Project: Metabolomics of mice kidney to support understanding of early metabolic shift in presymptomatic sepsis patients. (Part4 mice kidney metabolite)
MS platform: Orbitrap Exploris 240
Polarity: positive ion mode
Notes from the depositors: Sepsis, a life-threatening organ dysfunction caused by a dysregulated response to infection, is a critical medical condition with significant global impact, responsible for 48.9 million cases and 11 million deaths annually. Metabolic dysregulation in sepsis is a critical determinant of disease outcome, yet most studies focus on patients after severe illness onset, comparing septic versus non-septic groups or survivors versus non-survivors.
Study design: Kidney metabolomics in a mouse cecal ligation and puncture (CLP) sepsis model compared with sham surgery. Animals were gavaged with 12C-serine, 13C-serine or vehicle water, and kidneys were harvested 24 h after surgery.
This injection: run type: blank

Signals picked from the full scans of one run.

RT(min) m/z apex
6.89 781.101 3.1e5
6.89 703.192 2.6e5
6.89 781.546 2.2e5
6.89 878.737 2.1e5
6.89 878.862 2.0e5
6.89 719.058 1.7e5
6.89 878.987 1.7e5
6.89 703.090 1.7e5
6.89 878.612 1.6e5
6.90 241.068 4.9e5
6.90 140.107 4.5e5
6.90 95.085 4.2e5
6.90 709.050 3.0e5
6.90 283.106 2.5e5
6.90 112.112 1.7e5
6.90 127.112 9.7e4
6.90 88.039 5.5e4
6.90 145.134 4.8e4
6.91 696.438 4.5e5
6.91 348.723 4.1e5
6.91 357.236 3.4e5
6.91 386.239 1.6e5
6.91 234.134 1.3e5
6.91 882.719 9.1e4
6.92 784.753 3.8e5
6.92 128.107 2.0e5
6.92 173.081 1.5e5
6.92 239.089 9.4e4
6.92 299.149 7.4e4
6.92 934.346 6.7e4
6.93 759.172 1.7e5
6.93 502.786 1.4e5
6.93 237.170 1.3e5
6.93 134.959 5.1e4
6.94 370.736 3.1e5
6.94 298.163 2.9e5
6.94 740.465 2.8e5
6.94 201.112 1.5e5
6.94 934.523 1.4e5
6.94 416.286 1.3e5
6.94 258.170 1.3e5
6.94 408.252 1.3e5
6.94 759.295 1.2e5
6.94 223.094 9.0e4
6.94 83.085 7.9e4
6.94 142.086 5.1e4
6.96 294.179 4.8e5
6.96 227.175 4.0e5
6.96 272.197 2.7e5
6.96 199.180 2.5e5
6.96 936.579 2.4e5
6.96 199.094 1.8e5
6.96 936.520 1.3e5
6.96 177.112 1.0e5
6.96 243.122 7.0e4
6.96 246.862 5.4e4
6.96 209.078 5.2e4
6.97 453.344 4.0e5
6.97 933.466 3.9e5
6.97 933.585 3.6e5
6.97 115.075 3.0e5
6.97 182.190 2.0e5
6.97 151.075 9.3e4
6.97 166.086 6.9e4
6.97 103.075 5.4e4
6.97 248.126 5.2e4
6.97 198.149 5.0e4
6.98 933.524 4.4e5
6.98 933.643 3.8e5
6.98 933.408 3.3e5
6.98 933.230 3.1e5
6.98 933.289 2.9e5
6.98 933.172 2.7e5
6.98 933.701 2.6e5
6.98 392.749 2.2e5
6.98 936.637 1.9e5
6.98 933.112 1.7e5
6.98 936.697 1.7e5
6.98 936.401 1.5e5
6.98 881.554 1.5e5
6.98 116.986 1.5e5
6.98 281.196 1.4e5
6.98 213.146 1.2e5
6.98 936.463 8.2e4
6.98 881.442 7.3e4
6.98 239.126 7.0e4
6.98 267.121 4.7e4
6.99 934.876 1.9e5
6.99 784.491 1.6e5
6.99 936.171 9.5e4
6.99 736.912 8.3e4
6.99 141.000 5.1e4
7.00 342.189 2.1e5
7.00 242.223 1.8e5
7.00 452.278 1.3e5
7.00 155.070 7.6e4
7.01 195.099 3.3e5
7.01 277.128 3.2e5
7.01 252.207 2.6e5
7.01 299.110 2.6e5
7.01 240.121 2.0e5
7.01 294.155 1.8e5
7.01 175.096 1.2e5
7.01 197.078 1.2e5
7.01 157.086 1.1e5
7.01 117.070 9.5e4
7.01 259.118 9.2e4
7.01 450.825 6.0e4
7.01 203.128 6.0e4
7.02 227.212 3.3e5
7.02 294.215 3.0e5
7.02 209.041 1.5e5
7.02 246.170 6.4e4
7.02 269.248 4.4e4
7.03 212.176 3.3e5
7.03 266.223 2.5e5
7.03 756.951 1.9e5
7.03 116.107 1.7e5
7.03 778.430 1.6e5
7.03 249.170 8.6e4
7.03 245.138 7.1e4
7.03 231.159 7.0e4
7.05 158.117 1.9e5
7.05 181.083 9.6e4
7.05 159.102 7.3e4
7.05 251.126 6.9e4
7.05 148.097 5.1e4
7.06 141.091 2.4e5
7.06 213.110 1.8e5
7.06 271.115 9.6e4
7.06 342.249 9.4e4
7.06 228.159 8.0e4
7.06 221.138 7.6e4
7.07 453.344 4.2e5
7.07 785.411 1.1e5
7.07 217.068 7.7e4
7.07 325.222 7.4e4
7.08 705.057 2.4e5
7.08 856.452 1.7e5
7.08 245.100 1.5e5
7.08 111.117 8.2e4
7.08 131.961 7.4e4
7.09 769.426 5.0e5
7.09 769.517 4.4e5
7.09 845.765 4.1e5
7.09 705.224 4.1e5
7.09 768.969 3.9e5
7.09 939.851 3.3e5
7.09 705.140 3.3e5
7.09 939.740 3.2e5
7.09 769.607 2.6e5
7.09 940.074 2.5e5
7.09 827.433 2.3e5
7.09 704.973 2.1e5
7.09 768.880 2.0e5
7.09 771.150 1.9e5
7.09 774.145 1.9e5
7.09 771.241 1.8e5
7.09 756.924 1.7e5
7.09 769.698 1.6e5
7.09 845.669 1.6e5
7.09 705.391 1.5e5
7.09 848.165 1.4e5
7.09 940.408 1.2e5
7.09 205.988 7.6e4
7.09 209.154 5.1e4
7.10 846.468 3.5e5
7.10 939.962 3.4e5
7.10 285.131 2.0e5
7.10 207.099 1.6e5
7.10 770.968 9.6e4
7.10 253.142 9.5e4
7.10 267.121 6.3e4
7.11 245.138 2.6e5
7.11 343.137 2.3e5
7.11 84.960 2.1e5
7.11 748.385 1.9e5
7.11 940.182 1.7e5
7.11 311.110 1.1e5
7.11 128.071 1.0e5
7.12 306.155 2.7e5
7.12 184.133 1.9e5
7.12 229.107 1.4e5
7.12 386.275 1.1e5
7.12 159.982 7.8e4
7.13 280.238 5.0e5
7.13 301.162 3.3e5
7.13 277.141 2.9e5
7.13 269.136 2.9e5
7.13 130.086 1.2e5
7.13 102.128 1.1e5
7.13 255.158 6.9e4
7.15 229.143 4.2e5
7.15 128.107 2.3e5
7.15 430.301 1.1e5
7.15 90.091 1.1e5
7.15 120.102 1.0e5
7.15 158.096 8.6e4
7.16 241.141 4.0e5
7.16 169.122 3.2e5
7.16 186.149 2.8e5
7.16 168.138 1.8e5
7.16 137.096 1.6e5
7.16 208.131 1.5e5
7.16 187.133 1.5e5
7.16 112.039 1.4e5
7.16 240.158 1.3e5
7.16 113.096 1.2e5
7.16 119.085 1.1e5
7.16 922.507 1.0e5
7.16 246.170 9.6e4
7.16 199.133 9.5e4
7.16 444.808 8.4e4
7.16 168.919 7.4e4
7.17 830.457 4.5e5
7.17 107.085 4.0e5
7.17 830.557 2.9e5
7.17 755.143 2.5e5
7.17 163.075 2.4e5
7.17 191.104 2.2e5
7.17 830.656 2.2e5
7.17 81.070 2.1e5
7.17 754.960 2.0e5
7.17 101.096 9.9e4
7.17 139.075 8.7e4
7.18 830.256 3.1e5
7.18 884.486 1.5e5
7.18 197.117 1.2e5
7.18 278.888 9.1e4
7.18 298.877 8.1e4
7.19 321.131 1.3e5
7.20 830.352 2.5e5
7.21 643.407 4.3e5
7.21 117.091 2.6e5
7.21 207.099 1.9e5
7.21 215.128 1.8e5
7.21 136.022 1.4e5
7.21 99.080 1.2e5
7.21 141.102 1.2e5
7.21 121.101 1.2e5
7.22 665.420 3.6e5
7.22 756.429 2.5e5
7.22 207.159 2.5e5
7.22 205.086 9.0e4
7.22 288.922 8.9e4
7.23 687.433 3.1e5
7.23 131.107 1.8e5
7.23 235.154 1.5e5
7.23 257.137 1.0e5
7.23 83.060 9.9e4
7.24 127.015 4.5e5
7.24 101.060 3.5e5
7.24 709.947 1.7e5
7.24 130.963 1.2e5
7.26 336.165 4.7e5
7.26 488.158 4.3e5
7.26 493.651 3.2e5
7.26 196.170 1.5e5
7.26 181.122 1.4e5
7.26 123.092 1.1e5
7.27 193.122 2.2e5
7.27 181.071 1.8e5
7.27 72.081 1.4e5
7.28 202.144 5.1e5
7.28 93.070 4.0e5
7.28 133.101 3.9e5
7.28 183.102 3.9e5
7.28 142.123 2.4e5
7.28 775.987 1.9e5
7.29 776.254 4.6e5
7.29 171.102 4.5e5
7.29 225.043 4.3e5
7.29 776.146 3.6e5
7.29 123.117 3.1e5
7.29 921.673 2.8e5
7.29 125.096 2.0e5
7.29 200.107 1.8e5
7.30 819.210 4.9e5
7.30 819.491 3.8e5
7.30 776.357 3.8e5
7.30 819.433 3.3e5
7.30 195.138 3.0e5
7.30 357.152 2.6e5
7.30 867.517 2.4e5
7.31 819.378 4.5e5
7.31 737.590 3.1e5
7.31 867.810 2.1e5
7.31 921.612 1.9e5
7.31 123.080 1.7e5
7.31 173.961 1.3e5
7.32 173.117 3.9e5
7.32 819.268 3.7e5
7.32 154.123 3.3e5
7.32 187.133 2.3e5
7.33 279.159 1.3e5
7.34 213.112 2.3e5
7.37 87.044 1.9e5
7.38 186.149 5.0e5
7.38 832.486 1.9e5
7.39 85.065 4.3e5
7.39 133.086 3.3e5
7.40 113.096 4.3e5
7.40 225.043 3.4e5
7.40 225.148 1.8e5
7.43 229.143 2.1e5
7.48 211.133 2.3e5
7.48 226.141 1.7e5
7.49 796.413 1.9e5
7.50 167.107 4.2e5
7.52 293.196 4.3e5
7.52 101.060 2.5e5
7.54 836.920 2.8e5
7.58 83.085 4.6e5
7.58 151.112 3.8e5
7.58 315.134 3.5e5
7.58 123.080 2.0e5
7.59 822.526 3.3e5
7.60 227.127 3.1e5
7.60 179.143 2.2e5
7.61 238.178 5.1e5
7.62 225.110 3.2e5
7.62 213.149 2.9e5
7.62 139.112 1.6e5
7.66 201.149 3.1e5
7.66 311.183 2.4e5
7.66 118.979 1.6e5
7.67 187.133 3.0e5
7.67 271.190 2.3e5
7.67 137.096 2.3e5
7.67 251.201 1.7e5
7.68 536.406 2.8e5
7.69 353.266 2.4e5
7.69 239.127 2.4e5
7.70 171.102 1.8e5
7.72 267.196 4.1e5
7.73 299.062 4.7e5
7.73 192.138 3.8e5
7.74 891.656 4.6e5
7.74 199.180 4.2e5
7.74 246.222 4.1e5
7.75 891.461 5.1e5
7.75 163.039 4.0e5
7.75 203.086 4.0e5
7.75 97.101 3.6e5
7.75 236.907 3.4e5
7.75 137.096 2.6e5
7.75 135.117 2.2e5
7.77 382.837 2.3e5
7.77 123.117 2.1e5
7.78 810.779 4.6e5
7.78 658.288 2.6e5
7.78 121.101 2.1e5
7.78 74.060 2.0e5
7.79 241.178 3.1e5
7.79 217.143 2.5e5
7.79 255.196 2.0e5
7.80 195.138 3.6e5
7.80 123.080 2.3e5
7.81 191.164 4.5e5
7.81 269.174 1.8e5
7.82 211.133 1.6e5
7.83 260.222 5.0e5
7.83 241.141 5.0e5
7.83 240.196 4.5e5
7.83 215.164 4.2e5
7.83 183.138 3.0e5
7.83 351.217 2.4e5
7.83 200.164 1.5e5
7.84 391.209 4.6e5
7.84 304.894 4.2e5
7.84 201.149 3.0e5
7.84 100.076 2.9e5
7.84 226.951 2.1e5
7.84 99.044 2.1e5
7.84 219.138 1.7e5
7.84 117.055 1.4e5
7.85 137.132 3.4e5
7.85 185.154 3.1e5
7.85 226.141 2.0e5
7.85 301.141 1.4e5
7.87 102.091 3.0e5
7.87 245.100 2.2e5
7.87 281.174 2.0e5
7.87 112.039 1.5e5
7.87 183.078 1.3e5
7.88 90.977 4.2e5
7.88 176.989 3.7e5
7.88 268.238 2.2e5
7.88 308.900 1.8e5
7.88 83.060 1.6e5
7.88 288.922 1.2e5
7.89 386.254 3.4e5
7.89 173.078 1.7e5
7.89 214.180 1.3e5
7.90 244.206 3.6e5
7.90 194.115 2.3e5
7.90 207.174 1.8e5
7.90 153.127 1.7e5
7.91 308.185 3.8e5
7.92 197.154 3.1e5
